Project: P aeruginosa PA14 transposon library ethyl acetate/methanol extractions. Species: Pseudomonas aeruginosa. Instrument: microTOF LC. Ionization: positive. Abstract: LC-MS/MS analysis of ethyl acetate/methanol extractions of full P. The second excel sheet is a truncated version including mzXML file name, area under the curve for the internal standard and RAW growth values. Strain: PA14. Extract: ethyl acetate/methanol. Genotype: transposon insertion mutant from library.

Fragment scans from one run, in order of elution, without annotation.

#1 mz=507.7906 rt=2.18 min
# Vs [>60%]
314.1747,217.1218
# S [25-60%]
474.2099,363.1787,266.1307
# M [5-25%]
491.2411,473.2266,364.1880,346.1574,345.1711,246.1214,237.1188,235.1208,218.1255,191.0887,155.0948,110.0755,70.0668

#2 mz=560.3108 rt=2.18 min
# Vs [>60%]
217.1217
# S [25-60%]
231.1010,203.1056
# M [5-25%]
218.1237
# W [<5%]
344.1864,330.2040,245.1181,232.1048,204.1087,199.1114,185.0962,169.0980,168.0647,140.0728,86.0993,70.0669

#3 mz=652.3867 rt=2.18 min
# Vs [>60%]
314.1747
# S [25-60%]
217.1207
# M [5-25%]
634.3603,436.2574,427.2606,419.2350,340.2078,339.2020,322.1784,321.1920,315.1750,294.1853,276.1752,211.1488,209.0969,208.1113,181.1003,180.1159

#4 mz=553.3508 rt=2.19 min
# Vs [>60%]
244.1334
# M [5-25%]
245.1337,229.1588,212.1085,211.1455,183.1530,147.0802
# W [<5%]
440.2456,407.2699,343.1937,327.1727,326.1878,227.1046,217.1264,197.1303,184.1135,169.1334,126.0548

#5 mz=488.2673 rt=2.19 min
# Vs [>60%]
341.1855,244.1334,217.1378
# S [25-60%]
245.1308
# M [5-25%]
454.2454,342.1877,339.1417,290.1555,227.1005,215.1404,211.1488,201.1251,197.1261,195.1178,147.0752,120.0834,86.0993,70.0656

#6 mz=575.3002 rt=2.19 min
# Vs [>60%]
428.2199
# S [25-60%]
429.2163,331.1635,245.1320,226.1198,217.1306
# M [5-25%]
342.9082,289.0708,246.1248,235.1207,234.1103,218.1382,216.1015,215.1460,198.1258,147.0812,120.0807,70.0639

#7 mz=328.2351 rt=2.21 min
# Vs [>60%]
229.1567,215.1421
# S [25-60%]
70.0680
# M [5-25%]
322.1855,230.1572,227.1103,226.1253,216.1404,213.1266,211.1494,208.1134,193.0667,183.1518,172.0486,169.1365,116.0706,84.0478
# W [<5%]
190.0362

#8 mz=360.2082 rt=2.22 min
# Vs [>60%]
229.1552
# M [5-25%]
290.1340,266.1372,263.1455,244.1313,220.1124,218.0391,197.0905,183.1446,181.0928,149.1058,147.1123,133.1065,132.0790,110.0730,104.0563,94.0644,70.0687

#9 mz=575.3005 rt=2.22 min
# Vs [>60%]
428.2180,331.1655,245.1312,217.1332
# S [25-60%]
575.3089,429.2143,234.1089
# M [5-25%]
314.1358,244.1336,229.1519,227.1175,226.1202,218.1410,216.1064,215.1420,181.0641,126.0599,120.0824

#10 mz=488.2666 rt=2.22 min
# Vs [>60%]
341.1853,245.1234,217.1358
# S [25-60%]
244.1353,147.0753,120.0840,86.0994
# M [5-25%]
377.1367,342.1831,254.1484,246.1155,230.1389,215.1406,201.1287,197.1310,182.0948,155.0795,116.0706

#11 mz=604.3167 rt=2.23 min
# Vs [>60%]
489.2352,326.1739,261.1263,233.1344,227.1055,197.1350
# S [25-60%]
360.1931,245.1238,244.1333,229.1421,169.1357,136.0770
# M [5-25%]
490.2321,441.2381,430.2150,361.2118,332.1938,327.1737

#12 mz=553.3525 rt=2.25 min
# Vs [>60%]
244.1332
# M [5-25%]
245.1345,211.1476,183.1522,147.0787
# W [<5%]
343.2001,310.2153,227.1052,197.1306,169.1365,130.0529

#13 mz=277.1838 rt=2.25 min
# Vs [>60%]
227.1058,211.1480,183.1524,70.0681
# S [25-60%]
244.1302,169.1363,147.0790,130.0509,86.0982
# M [5-25%]
265.2117,264.2155,228.1092,212.1457,197.1314,184.1561,137.0696,84.0450,72.0842

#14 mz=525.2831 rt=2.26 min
# Vs [>60%]
244.1295
# M [5-25%]
471.3848,460.1875,399.6949,314.1790,295.2041,275.0805,245.1351,235.0842,229.1510,227.1060,217.1236,213.1258,211.1401,185.1695,183.1455,173.1001,116.0773

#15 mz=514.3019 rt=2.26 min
# Vs [>60%]
415.2201,284.1270
# S [25-60%]
243.1381,155.0837
# M [5-25%]
416.2243,397.2090,383.1972,355.1983,318.1658,302.1403,256.1319,254.1532,244.1328,197.1325,187.0742,169.1368,159.0834,102.0595

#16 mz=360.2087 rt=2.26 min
# Vs [>60%]
229.1552
# S [25-60%]
104.0523
# M [5-25%]
263.1357,247.1113,230.1687,217.1354,211.9828,201.1221,188.1651,183.1494,181.0983,180.1101,173.0918,154.1679,120.0849,110.0997,86.0993,70.0657

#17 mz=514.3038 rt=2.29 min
# Vs [>60%]
415.2212,284.1274
# S [25-60%]
243.1381,187.0745,169.1340,155.0846
# M [5-25%]
416.2197,397.2072,383.1959,318.1640,302.1371,285.1318,261.1426,256.1299,229.1571,197.1322,127.0869,70.0674

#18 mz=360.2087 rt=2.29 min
# Vs [>60%]
229.1589
# M [5-25%]
247.1133,230.1664,217.1343,183.1552,116.0679,70.0668
# W [<5%]
312.2085,263.1485,245.1258,243.0766,218.1392,213.1376,201.1118,159.0975,153.1090,120.0874,104.0523

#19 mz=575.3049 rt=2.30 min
# Vs [>60%]
428.2141,331.1649,245.1318,217.1342
# S [25-60%]
226.1175
# M [5-25%]
429.2167,342.1823,323.1762,314.1425,313.1519,244.1280,234.1132,229.1602,218.1424,216.1007,198.1271,121.0883,120.0850

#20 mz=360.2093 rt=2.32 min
# Vs [>60%]
229.1583
# M [5-25%]
263.1456,230.1611,201.1119,183.1488,181.0998,104.0543,70.0677
# W [<5%]
312.1936,217.1402,182.1032,120.0862,116.0744,86.0993

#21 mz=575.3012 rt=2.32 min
# Vs [>60%]
428.2157,217.1374
# S [25-60%]
331.1630,245.1303,226.1226
# M [5-25%]
470.2337,429.2170,332.1636,323.1742,314.1339,234.1097,230.1165,229.1547,218.1389,216.1015,198.1272,195.1176,120.0824

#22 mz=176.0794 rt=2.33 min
# Vs [>60%]
159.0707
# S [25-60%]
130.0668
# M [5-25%]
174.0927,160.0754,158.0624,120.0476,116.0499,103.0535
# W [<5%]
146.0616,141.0607,140.0481,134.0718,110.0796,106.0447,105.0102,93.0594

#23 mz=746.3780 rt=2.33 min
# Vs [>60%]
244.1660,217.1360
# S [25-60%]
682.3555,259.0801,226.1582
# M [5-25%]
683.3624,503.1960,488.2808,475.2002,428.2060,411.2045,356.1361,353.1253,260.0786,245.1665,195.0853,167.0820,147.1120

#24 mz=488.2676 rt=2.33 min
# Vs [>60%]
341.1866,244.1339
# S [25-60%]
217.1378
# M [5-25%]
342.1803,261.1320,246.1381,245.1283,233.1326,232.1323,218.1425,211.1479,147.0791,120.0838
# W [<5%]
229.1618,227.1066,195.1118,126.0586,70.0670

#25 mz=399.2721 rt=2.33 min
# Vs [>60%]
229.1582
# M [5-25%]
266.1162,249.1158,230.1566,215.1375,213.1350,211.1391,183.1487,171.1184,158.1342,143.1152
# W [<5%]
204.1408,194.0863,173.0833,160.0476,141.0682,117.0752,72.0787

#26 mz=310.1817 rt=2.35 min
# Vs [>60%]
244.1715
# S [25-60%]
217.1355,147.1155,84.0817,70.0680
# M [5-25%]
304.1631,300.1714,246.1322,227.1426,226.1533,218.1387,201.1102,156.0754,140.1083,130.0890,129.1070,120.0844,104.0547

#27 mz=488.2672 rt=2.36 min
# Vs [>60%]
341.1832,244.1315,217.1365
# S [25-60%]
245.1281,120.0847
# M [5-25%]
342.1878,261.1187,233.1340,227.1078,218.1404,211.1515,195.1185,183.1519,147.0774,70.0676
# W [<5%]
279.1309,246.1370,121.0898

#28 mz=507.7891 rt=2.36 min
# Vs [>60%]
314.1730,217.1207
# S [25-60%]
363.1766,346.1483,328.1573,315.1818,266.1231,208.1111,191.0833,181.0993,159.0893,116.0719
# M [5-25%]
474.2130,345.1754,329.1565,277.1242,213.1293,155.0959

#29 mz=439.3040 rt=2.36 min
# Vs [>60%]
326.2125,229.1583,211.1465,183.1519
# S [25-60%]
217.1225,213.1271,200.1442
# M [5-25%]
344.1246,327.2225,230.1605,201.1192,197.1259,184.1592,155.1189,143.0813,104.0522,86.0953,70.0650

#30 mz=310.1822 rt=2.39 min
# Vs [>60%]
244.1710,217.1370
# S [25-60%]
300.1735,147.1147,120.0849,70.0668
# M [5-25%]
263.1404,245.1591,226.1581,218.1382,210.1400,209.1270,153.1013,130.0896,129.1059,125.0761,104.0536,84.0821

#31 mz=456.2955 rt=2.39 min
# Vs [>60%]
357.2146,226.1206
# S [25-60%]
340.1889,260.1613,243.1381,242.1544,197.1315
# M [5-25%]
360.1900,358.2143,263.1446,245.1317,244.1320,211.1436,198.1281,169.1358,115.0880,101.0716,70.0697

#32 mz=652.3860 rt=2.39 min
# Vs [>60%]
314.1747
# S [25-60%]
217.1210
# M [5-25%]
635.3513,634.3627,436.2595,339.2057,322.1776,321.1878,316.1839,315.1770,296.1668,276.1733,244.1294,226.1227,218.1236,209.0973,208.1140,181.0997

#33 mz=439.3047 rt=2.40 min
# Vs [>60%]
229.1564,211.1471,183.1515
# S [25-60%]
326.2093
# M [5-25%]
327.2037,230.1605,218.0577,214.1375,213.1282,212.1453,201.1195,195.1089,184.1508,153.1092,126.0594,99.0897,98.0611,86.0960

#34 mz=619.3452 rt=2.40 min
# Vs [>60%]
244.1681
# S [25-60%]
391.2391,376.1702
# M [5-25%]
488.2807,358.1629,342.1580,269.1714,246.1606,245.1708,231.1117,229.1046,226.1548,217.1332,213.1257,199.1192,147.1106,120.0829,104.0540

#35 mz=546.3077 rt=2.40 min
# Vs [>60%]
233.1287
# S [25-60%]
261.1257
# M [5-25%]
376.1822,357.2149,337.1491,279.1364,262.1227,234.1343,229.1555,217.1199,212.1498,211.1391,184.1474,176.0561,171.1100,143.1208,136.0715,70.0677

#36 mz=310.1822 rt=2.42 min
# Vs [>60%]
244.1697
# S [25-60%]
217.1362,147.1145
# M [5-25%]
301.1796,300.1725,245.1617,227.1408,226.1613,218.1384,209.1350,181.1015,153.1014,130.0910,129.1040,120.0838,104.0560,84.0835,70.0669

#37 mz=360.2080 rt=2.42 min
# Vs [>60%]
229.1570
# M [5-25%]
285.1009,217.1368,216.1044,213.1271,183.1542,181.0993,120.0897,104.0524,98.0622,70.0650
# W [<5%]
324.1803,306.1454,297.1347,218.0672,167.1150,105.0691,88.0381

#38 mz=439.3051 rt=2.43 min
# Vs [>60%]
229.1573,211.1470,183.1505
# S [25-60%]
326.2114,212.1511
# M [5-25%]
327.2133,302.1327,260.1404,230.1509,213.1243,184.1557,116.0720,86.0993,70.0692
# W [<5%]
324.1612,306.2296,252.1026,148.0746

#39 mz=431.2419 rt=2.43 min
# Vs [>60%]
244.1678,217.1374,169.0992
# S [25-60%]
263.1452,246.1370,245.1346,141.1039,120.0842
# M [5-25%]
316.1717,288.1721,269.1410,201.1467,154.0751,147.1134,146.0473,130.0868,121.0883,116.0705

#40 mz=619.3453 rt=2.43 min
# Vs [>60%]
244.1710
# S [25-60%]
376.1722
# M [5-25%]
619.3369,601.3123,488.2999,391.2336,377.1788,342.1847,258.2215,245.1457,230.1093,229.1061,227.1570,226.1514,217.1353,201.1096,181.1019,104.0524

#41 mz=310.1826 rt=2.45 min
# Vs [>60%]
244.1692,217.1370,147.1151
# S [25-60%]
300.1738,245.1715,226.1569,130.0886,70.0664
# M [5-25%]
301.1742,227.1598,218.1327,212.0891,209.1372,181.1021,153.1040,129.1067,120.0829,104.0546

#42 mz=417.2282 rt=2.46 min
# Vs [>60%]
155.0843,127.0892
# M [5-25%]
263.1405,217.1353,156.0919,128.0954,120.0839,116.0740,70.0688
# W [<5%]
344.1130,302.1496,287.1233,284.1444,274.1596,245.1384,244.1703,159.1216,85.0851

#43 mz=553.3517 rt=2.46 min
# Vs [>60%]
229.1567
# S [25-60%]
309.1508,212.1065
# M [5-25%]
441.2475,440.2530,423.2282,343.1988,326.1794,325.1896,308.1594,267.1343,239.1409,230.1577,211.1471,195.0821,184.1100,183.1510,167.0855

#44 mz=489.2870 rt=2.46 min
# Vs [>60%]
233.1310,211.1449
# S [25-60%]
279.1400,261.1262,183.1515,136.0801
# M [5-25%]
376.1895,374.2036,263.1407,262.1287,245.1321,234.1332,227.1004,217.1334,212.1479,120.0873,116.0738,86.0959

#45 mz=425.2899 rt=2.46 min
# Vs [>60%]
211.1469
# S [25-60%]
197.1316,183.1521,169.1362
# M [5-25%]
312.1938,310.2242,241.1608,215.1433,212.1519,184.1554,170.1412,167.1564,116.0758,86.0982
# W [<5%]
311.2180,213.1257,155.1655,126.0547

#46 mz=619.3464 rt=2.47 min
# Vs [>60%]
244.1658
# S [25-60%]
391.2325
# M [5-25%]
505.2188,411.1680,376.1697,373.2103,358.1627,261.1280,229.1102,226.1571,224.0848,217.1308,203.1038,201.1063,147.0874,129.1071,120.0803,104.0523

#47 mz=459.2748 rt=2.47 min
# Vs [>60%]
360.1930,263.1410
# S [25-60%]
361.1947,197.1335,169.1355
# M [5-25%]
278.7076,264.1482,245.1267,229.1592,217.1362,213.0935,195.1151,170.1276,167.1149,154.0729,70.0692
# W [<5%]
247.1165,246.0768

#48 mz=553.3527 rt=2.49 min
# Vs [>60%]
229.1579
# S [25-60%]
212.1066
# M [5-25%]
440.2520,343.1997,326.1800,325.1886,309.1477,308.1657,267.1346,230.1598,213.1085,211.1465,195.0788,184.1139,183.1521,167.0836
# W [<5%]
441.2568,239.1415

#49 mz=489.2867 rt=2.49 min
# Vs [>60%]
261.1277,233.1315,211.1471,183.1520
# S [25-60%]
279.1371,136.0768
# M [5-25%]
376.1873,374.2075,263.1402,262.1267,234.1332,212.1501,184.1534,116.0728,86.0992,70.0666
# W [<5%]
245.1316,229.1477

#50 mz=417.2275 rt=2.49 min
# Vs [>60%]
155.0848,127.0888
# M [5-25%]
302.1543,256.1460,245.1276,244.1713,229.1387,217.1393,156.0875,154.0885,120.0845,116.0737,70.0656
# W [<5%]
375.1826,264.1336,201.1167,195.0819,124.1156

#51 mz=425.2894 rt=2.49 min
# Vs [>60%]
211.1461,183.1527
# S [25-60%]
169.1346
# M [5-25%]
316.7178,311.1390,310.2118,293.1266,226.1214,212.1522,203.1079,197.1299,184.1426,132.1153,128.0662,116.0760,115.0562,98.0594,86.0992

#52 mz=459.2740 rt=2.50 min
# Vs [>60%]
360.1966,263.1428
# S [25-60%]
169.1369
# M [5-25%]
361.2018,264.1469,239.0901,197.1305,195.1207
# W [<5%]
265.1458,240.1004,229.1638,217.1347,213.1347,198.1427,170.1411,166.0891,126.0617,70.0632

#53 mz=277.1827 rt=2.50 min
# Vs [>60%]
167.0824,86.0991
# S [25-60%]
212.1087,211.1513,195.0784,184.1146,183.1537,125.0722,70.0689
# M [5-25%]
267.1265,266.1556,239.1395,238.1624,229.1569,220.1497,213.1161,196.0695,139.0861

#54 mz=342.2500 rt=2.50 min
# Vs [>60%]
229.1578
# M [5-25%]
326.1566,241.1324,231.1522,230.1591,202.1238,197.1654,185.1605,181.1323,86.0972,70.0687
# W [<5%]
285.0961,279.1012,278.7393,225.1544,195.0819,183.1406,140.1611

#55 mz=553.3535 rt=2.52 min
# Vs [>60%]
229.1581
# S [25-60%]
212.1060
# M [5-25%]
440.2502,343.1985,326.1832,325.1910,309.1497,267.1370,239.1423,230.1608,211.1465,195.0791,184.1096,183.1512
# W [<5%]
423.2230,308.1649,213.1086,167.0853

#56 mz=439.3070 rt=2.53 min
# Vs [>60%]
326.2105,229.1582
# S [25-60%]
211.1465,183.1516
# M [5-25%]
327.2128,230.1588,212.1469,98.0608,86.0990,70.0655
# W [<5%]
308.1981,231.1618,195.1147,184.1582,167.1300,126.0603,116.0735

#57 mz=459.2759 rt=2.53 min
# Vs [>60%]
263.1430
# S [25-60%]
360.1943,169.1369
# M [5-25%]
361.1988,264.1461,197.1306,98.0618,70.0676
# W [<5%]
348.1928,229.1528,213.1207,198.1346,195.1160,170.1366,166.0862,126.0617

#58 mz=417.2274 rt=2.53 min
# Vs [>60%]
155.0835
# S [25-60%]
127.0898
# M [5-25%]
370.1866,302.1738,274.1592,244.1703,233.0978,217.1382,156.0887,151.0417,138.0817,70.0637
# W [<5%]
365.2122,265.0940,226.1500,191.0874,104.0521,102.0914

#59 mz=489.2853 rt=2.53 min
# Vs [>60%]
245.1321
# S [25-60%]
261.1275,246.1358
# M [5-25%]
376.1706,279.1436,273.6967,272.1278,263.1438,247.1392,233.1331,229.1616,227.1092,217.1371,211.1396,184.1557,172.1283,155.0790,136.0799

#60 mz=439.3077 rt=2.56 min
# Vs [>60%]
326.2105,229.1588
# S [25-60%]
211.1476,183.1522
# M [5-25%]
327.2123,230.1606,86.0986,70.0675
# W [<5%]
328.2179,212.1505,195.1171,184.1572,126.0605,116.0750,98.0614

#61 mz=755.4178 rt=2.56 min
# Vs [>60%]
440.2497,229.1574
# S [25-60%]
212.1061
# M [5-25%]
527.2485,441.2498,423.2246,413.2074,343.1980,316.1541,230.1581,213.1082,184.1093,86.0989
# W [<5%]
310.1422,309.1458,300.1215,264.1331,195.0803

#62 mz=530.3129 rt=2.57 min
# Vs [>60%]
229.1553
# S [25-60%]
155.0825
# M [5-25%]
383.2294,303.1519,302.1429,286.1770,284.1351,261.1377,230.1624,217.1344,201.1301,188.0684,183.0881,167.1145,156.0828,130.0718,127.0894,68.0511

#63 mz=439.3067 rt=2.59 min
# Vs [>60%]
326.2088,229.1574
# S [25-60%]
211.1469,183.1515
# M [5-25%]
327.2116,230.1604,212.1516,184.1543,86.0985,70.0660
# W [<5%]
324.2275,195.1158,167.1267,126.0576,116.0743,98.0610

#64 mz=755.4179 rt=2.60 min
# Vs [>60%]
440.2506,229.1575
# S [25-60%]
212.1064
# M [5-25%]
527.2444,441.2507,413.2073,343.1972,316.1526,309.1522,230.1602,213.1082,184.1113,86.0984
# W [<5%]
510.2226,482.2234,423.2247,325.1873,167.0842

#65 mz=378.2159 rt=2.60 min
# Vs [>60%]
229.1545,212.1046,86.0992
# S [25-60%]
309.1467,184.1082,167.0848,157.0621
# M [5-25%]
239.1402,230.1617,203.0655,195.0821,185.1098,183.1533,175.0731,131.0842,120.0847,115.0569,70.0663

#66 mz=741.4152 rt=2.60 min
# Vs [>60%]
512.2865,484.2903,230.1168
# S [25-60%]
365.2165,337.2267,183.1506,155.0861
# M [5-25%]
594.3225,513.2898,338.2288,330.2205,302.1493,284.1429,252.1352,245.1334,240.1753,231.1191,217.1361

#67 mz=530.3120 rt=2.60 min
# Vs [>60%]
229.1572
# S [25-60%]
155.0809
# M [5-25%]
383.2281,302.1521,286.1755,274.1525,257.1258,245.1290,244.1333,231.1518,230.1574,217.1392,127.0887
# W [<5%]
376.2130,296.1567,284.1407,268.1676,70.0638

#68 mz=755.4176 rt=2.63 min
# Vs [>60%]
229.1593
# S [25-60%]
440.2536,212.1078
# M [5-25%]
665.9952,537.3525,527.2451,441.2484,397.1344,343.2029,326.1812,324.2298,316.1494,309.1546,244.1254,184.1125,183.1476,86.0992,70.0691

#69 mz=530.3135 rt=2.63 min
# Vs [>60%]
229.1573
# M [5-25%]
417.2217,383.2364,302.1500,286.1791,245.1335,230.1614,217.1319,156.0864,155.0827,127.0902,120.0813,70.0620
# W [<5%]
393.2031,381.2066,303.1633,201.1643,185.1778

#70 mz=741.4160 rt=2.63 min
# Vs [>60%]
230.1183
# S [25-60%]
512.2767,484.2938,365.2184,337.2279,183.1517
# M [5-25%]
594.3408,497.2854,485.2971,440.2517,415.2186,399.1989,284.1329,245.1299,217.1331,213.0872,211.1493,155.0843

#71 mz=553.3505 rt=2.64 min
# Vs [>60%]
326.2096,229.1570
# M [5-25%]
327.2142,230.1723,212.1071,201.1278,200.1453,199.1132,195.1111,183.1496
# W [<5%]
445.7400,439.2955,439.2074,344.1916,244.1682,213.0918,187.1046,155.0817

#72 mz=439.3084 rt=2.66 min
# Vs [>60%]
211.1488,183.1537
# M [5-25%]
326.2118,229.1583,212.1502,184.1564,116.0739,86.0987,70.0681
# W [<5%]
324.2318,98.0625

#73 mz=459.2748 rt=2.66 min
# Vs [>60%]
263.1430
# S [25-60%]
360.1959,169.1357
# M [5-25%]
364.2256,361.1966,264.1459,197.1326,167.1157,126.0571,70.0659
# W [<5%]
347.0401,306.9268,282.1342,265.1503,251.1460,195.1128,170.1398,98.0623

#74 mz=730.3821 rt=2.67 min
# Vs [>60%]
244.1700
# M [5-25%]
488.2909,391.2357,340.1363,245.1649,226.1583,217.1381,167.0820,147.1164
# W [<5%]
489.2961,487.2007,459.2096,243.0833,227.1488,218.1394,129.1059,70.0673
